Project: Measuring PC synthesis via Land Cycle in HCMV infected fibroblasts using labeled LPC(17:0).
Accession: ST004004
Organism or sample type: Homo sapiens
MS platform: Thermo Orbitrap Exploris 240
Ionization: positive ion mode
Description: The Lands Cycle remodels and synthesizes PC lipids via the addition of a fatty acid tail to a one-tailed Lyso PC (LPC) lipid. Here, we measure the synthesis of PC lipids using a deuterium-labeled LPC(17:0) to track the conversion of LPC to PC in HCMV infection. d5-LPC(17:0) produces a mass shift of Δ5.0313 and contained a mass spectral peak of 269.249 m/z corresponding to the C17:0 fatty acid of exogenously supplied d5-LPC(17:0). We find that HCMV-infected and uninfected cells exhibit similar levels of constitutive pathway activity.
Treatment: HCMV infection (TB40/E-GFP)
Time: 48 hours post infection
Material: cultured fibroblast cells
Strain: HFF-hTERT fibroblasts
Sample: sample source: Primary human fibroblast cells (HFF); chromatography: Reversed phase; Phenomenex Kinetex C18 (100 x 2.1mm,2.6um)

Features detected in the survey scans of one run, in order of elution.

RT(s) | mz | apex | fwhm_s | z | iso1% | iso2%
496 | 842.5625 | 2.3e5 | 5 | - | - | -
496 | 634.5409 | 1.7e5 | 6 | - | - | -
496 | 771.6367 | 1.5e5 | 6 | - | - | -
496 | 299.0617 | 1.0e5 | 21 | - | - | -
496 | 624.2359 | 5.4e5 | 6 | 1 | 54 | 31
496 | 823.1607 | 4.0e5 | 4 | 2 | 66 | -
496 | 426.3192 | 3.4e5 | 7 | - | - | -
496 | 863.6338 | 2.9e5 | 7 | - | - | -
496 | 972.6445 | 2.7e5 | 9 | - | - | -
496 | 846.6229 | 2.5e5 | 14 | - | - | -
496 | 562.4101 | 2.3e5 | 9 | - | - | -
496 | 858.6621 | 1.6e5 | 4 | - | - | -
496 | 537.5351 | 1.6e5 | 21 | - | - | -
496 | 839.1158 | 1.4e5 | 4 | - | - | -
496 | 674.5049 | 1.2e5 | 11 | - | - | -
496 | 454.3740 | 9.3e4 | 2 | - | - | -
496 | 221.1172 | 8.7e4 | 4 | - | - | -
497 | 851.6386 | 5.4e5 | 6 | 1 | 82 | -
497 | 694.6342 | 5.2e5 | 6 | 1 | 41 | -
497 | 897.6357 | 4.6e5 | 8 | 1 | 64 | 24
497 | 890.6643 | 4.5e5 | 9 | 1 | 56 | -
497 | 897.7855 | 3.2e5 | 3 | 1 | 66 | -
497 | 848.6393 | 2.8e5 | 4 | 1 | 86 | -
497 | 876.6710 | 2.5e5 | 6 | - | - | -
497 | 822.6613 | 2.4e5 | 5 | - | - | -
497 | 879.6723 | 2.2e5 | 4 | 1 | 54 | -
497 | 575.5031 | 2.1e5 | 6 | - | - | -
497 | 965.6253 | 2.0e5 | 8 | 1 | 69 | -
497 | 872.6365 | 2.0e5 | 19 | - | - | -
497 | 764.6397 | 2.0e5 | 10 | - | - | -
497 | 786.6336 | 1.8e5 | 9 | - | - | -
497 | 803.6887 | 1.4e5 | 7 | - | - | -
497 | 648.6300 | 1.3e5 | 3 | - | - | -
497 | 868.6047 | 1.3e5 | 14 | - | - | -
497 | 664.6240 | 1.1e5 | 4 | - | - | -
497 | 854.6523 | 1.1e5 | 14 | - | - | -
497 | 680.6189 | 8.8e4 | 7 | - | - | -
497 | 660.6146 | 8.4e4 | 7 | - | - | -
497 | 645.6010 | 8.4e4 | 10 | - | - | -
498 | 203.0810 | 5.0e5 | 7 | - | - | -
498 | 630.6186 | 3.7e5 | 4 | 1 | 48 | -
498 | 426.8210 | 3.2e5 | 3 | - | - | -
498 | 920.6440 | 3.1e5 | 9 | 1 | 57 | -
498 | 893.6253 | 3.0e5 | 9 | 1 | 85 | 80
498 | 900.6482 | 2.4e5 | 5 | 2 | 77 | -
498 | 826.5709 | 1.8e5 | 4 | - | - | -
498 | 816.5740 | 1.7e5 | 14 | - | - | -
498 | 843.5666 | 1.6e5 | 4 | - | - | -
498 | 904.1569 | 1.6e5 | 6 | - | - | -
498 | 859.6663 | 1.5e5 | 6 | - | - | -
498 | 613.1817 | 1.4e5 | 12 | - | - | -
498 | 393.2907 | 1.4e5 | 13 | - | - | -
498 | 854.6906 | 1.3e5 | 5 | - | - | -
498 | 937.8018 | 1.2e5 | 3 | - | - | -
498 | 420.3190 | 9.3e4 | 18 | - | - | -
498 | 835.0935 | 7.4e4 | 5 | - | - | -
498 | 971.6411 | 2.7e5 | 10 | - | - | -
498 | 825.6193 | 2.5e5 | 12 | - | - | -
498 | 869.6620 | 2.2e5 | 6 | 2 | 117 | -
498 | 801.5586 | 1.0e5 | 6 | - | - | -
498 | 441.2977 | 9.3e4 | 12 | - | - | -
499 | 778.5732 | 4.6e5 | 9 | 1 | 42 | -
499 | 804.5891 | 2.8e5 | 4 | - | - | -
499 | 867.1526 | 1.7e5 | 5 | - | - | -
499 | 1033.6116 | 1.3e5 | 9 | 1 | 59 | -
499 | 933.6341 | 1.2e5 | 6 | - | - | -
499 | 825.1757 | 1.0e5 | 5 | - | - | -
499 | 488.3007 | 6.9e4 | 21 | - | - | -
499 | 768.5892 | 4.1e5 | 13 | 1 | 64 | -
499 | 630.4793 | 9.6e4 | 9 | - | - | -
500 | 563.5033 | 8.9e4 | 4 | - | - | -
501 | 568.3631 | 2.9e5 | 10 | - | - | -
501 | 682.6347 | 2.4e5 | 5 | 1 | 56 | -
501 | 660.5563 | 1.6e5 | 5 | 1 | 43 | -
501 | 598.5403 | 1.5e5 | 4 | - | - | -
501 | 603.4961 | 1.3e5 | 4 | - | - | -
501 | 1039.6286 | 1.0e5 | 11 | - | - | -
501 | 864.7289 | 5.8e4 | 4 | - | - | -
501 | 744.6504 | 1.4e5 | 4 | - | - | -
501 | 464.3732 | 1.3e5 | 6 | - | - | -
501 | 780.6345 | 1.2e5 | 6 | - | - | -
501 | 873.6409 | 1.1e5 | 17 | - | - | -
501 | 546.3598 | 8.2e4 | 16 | - | - | -
501 | 665.5113 | 8.1e4 | 4 | - | - | -
502 | 796.5831 | 4.2e5 | 6 | 1 | 66 | -
502 | 720.6504 | 2.8e5 | 7 | 1 | 61 | -
502 | 644.5973 | 2.1e5 | 6 | - | - | -
502 | 1075.8710 | 2.1e5 | 3 | 1 | 50 | -
502 | 626.5869 | 1.9e5 | 6 | - | - | -
502 | 1064.7204 | 1.8e5 | 3 | - | - | -
502 | 632.5980 | 1.7e5 | 4 | - | - | -
502 | 586.4519 | 1.4e5 | 19 | - | - | -
502 | 1172.7997 | 1.3e5 | 4 | 1 | 70 | -
502 | 830.6073 | 1.2e5 | 6 | - | - | -
502 | 847.6274 | 1.1e5 | 18 | - | - | -
502 | 745.7178 | 1.1e5 | 3 | 1 | 73 | -
502 | 792.6379 | 1.1e5 | 7 | - | - | -
502 | 889.6495 | 9.8e4 | 6 | - | - | -
503 | 786.6822 | 3.0e5 | 4 | - | - | -
503 | 641.5120 | 2.7e5 | 6 | 1 | 44 | -
